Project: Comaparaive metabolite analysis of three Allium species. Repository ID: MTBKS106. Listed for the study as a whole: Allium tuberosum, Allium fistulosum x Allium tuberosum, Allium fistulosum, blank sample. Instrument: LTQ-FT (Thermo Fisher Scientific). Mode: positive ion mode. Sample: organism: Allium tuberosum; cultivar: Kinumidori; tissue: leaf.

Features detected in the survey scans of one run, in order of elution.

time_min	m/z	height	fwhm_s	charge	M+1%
36.07	539.621	2.5e4	14	-	-
36.10	381.036	4.3e4	83	-	-
36.10	318.089	3.3e4	68	-	-
36.10	1056.592	2.8e4	26	-	-
36.10	609.240	2.2e4	27	-	-
36.13	464.130	7.3e4	18	-	-
36.13	653.138	2.4e4	43	-	-
36.13	242.074	2.3e4	7	-	-
36.16	962.798	5.3e4	57	-	-
36.16	1119.728	3.1e4	71	-	-
36.16	519.139	2.4e4	61	-	-
36.19	540.947	4.8e4	24	-	-
36.22	315.089	7.4e4	65	-	-
36.22	810.382	4.1e4	30	-	-
36.22	683.090	2.6e4	51	-	-
36.22	1132.740	2.0e4	38	-	-
36.25	610.275	5.3e4	9	-	-
36.25	818.414	2.8e4	15	-	-
36.25	389.100	2.7e4	45	-	-
36.25	1124.682	2.6e4	53	-	-
36.28	694.402	8.9e4	9	-	-
36.28	386.664	4.1e4	8	-	-
36.28	515.322	4.1e4	8	-	-
36.31	537.150	9.8e4	203	-	-
36.31	659.365	8.3e4	9	-	-
36.31	376.042	5.2e4	65	-	-
36.31	777.300	4.7e4	9	-	-
36.31	366.151	4.5e4	11	-	-
36.31	610.295	3.8e4	35	-	-
36.31	541.282	3.0e4	30	-	-
36.31	345.282	2.2e4	15	-	-
36.35	316.097	1.2e5	11	-	-
36.35	249.206	7.0e4	27	-	-
36.35	963.048	2.9e4	33	-	-
36.38	489.037	4.9e4	117	-	-
36.38	555.175	2.5e4	46	-	-
36.38	1056.844	2.3e4	47	-	-
36.38	463.120	1.8e4	42	-	-
36.41	617.421	1.1e5	18	1	40
36.41	894.422	2.0e4	22	-	-
36.44	551.425	2.5e4	53	-	-
36.47	464.130	7.8e4	21	-	-
36.47	297.082	6.2e4	113	-	-
36.47	812.419	2.6e4	23	-	-
36.47	380.036	2.4e4	57	-	-
36.47	297.137	1.9e4	12	-	-
36.50	224.012	9.6e4	25	-	-
36.50	962.296	8.7e4	92	-	-
36.50	962.547	8.0e4	60	-	-
36.50	554.176	4.5e4	54	-	-
36.50	325.042	2.7e4	7	-	-
36.50	406.139	2.2e4	53	-	-
36.53	241.074	9.6e4	13	-	-
36.53	559.216	3.5e4	8	-	-
36.53	756.110	3.4e4	43	-	-
36.53	316.089	2.8e4	51	-	-
36.56	376.032	2.8e4	30	-	-
36.56	415.018	2.6e4	12	-	-
36.59	480.157	7.2e4	34	-	-
36.59	282.101	3.6e4	47	-	-
36.59	539.147	2.2e4	5	-	-
36.61	309.998	2.4e4	38	-	-
36.67	378.028	2.4e4	61	-	-
36.70	253.079	1.3e5	10	-	-
36.70	605.089	1.2e5	13	-	-
36.70	505.178	7.1e4	10	1	36
36.70	628.196	4.0e4	45	-	-
36.70	810.871	2.6e4	38	-	-
36.72	995.454	1.3e5	10	1	48
36.72	387.180	1.2e5	10	-	-
36.72	764.208	6.6e4	10	-	-
36.72	762.211	5.7e4	10	-	-
36.72	435.063	3.7e4	15	-	-
36.72	235.178	3.7e4	44	-	-
36.75	280.248	8.7e4	7	-	-
36.75	811.385	2.7e4	18	-	-
36.78	811.920	8.5e4	656	-	-
36.78	1495.706	4.5e4	15	-	-
36.78	294.112	3.7e4	11	-	-
36.78	376.028	2.7e4	29	-	-
36.78	389.104	2.6e4	24	-	-
36.78	142.097	2.4e4	40	-	-
36.81	378.025	2.1e4	43	-	-
36.83	599.419	2.5e4	8	-	-
36.86	280.248	1.0e5	16	-	-
36.86	271.188	3.8e4	16	-	-
36.88	349.131	8.7e4	16	-	-
36.88	476.277	8.0e4	10	-	-
36.88	1455.757	4.9e4	20	3	172
36.88	541.281	2.6e4	8	-	-
36.91	1105.549	8.3e4	11	2	100
36.91	357.014	4.8e4	8	-	-
36.91	266.236	3.3e4	5	-	-
36.91	810.952	2.0e4	13	-	-
36.94	316.284	8.9e4	15	-	-
36.94	1106.301	4.5e4	15	-	-
36.94	1092.319	4.1e4	13	2	66
36.94	1092.571	3.6e4	15	-	-
36.97	316.285	6.8e4	10	-	-
36.97	1056.340	3.6e4	10	-	-
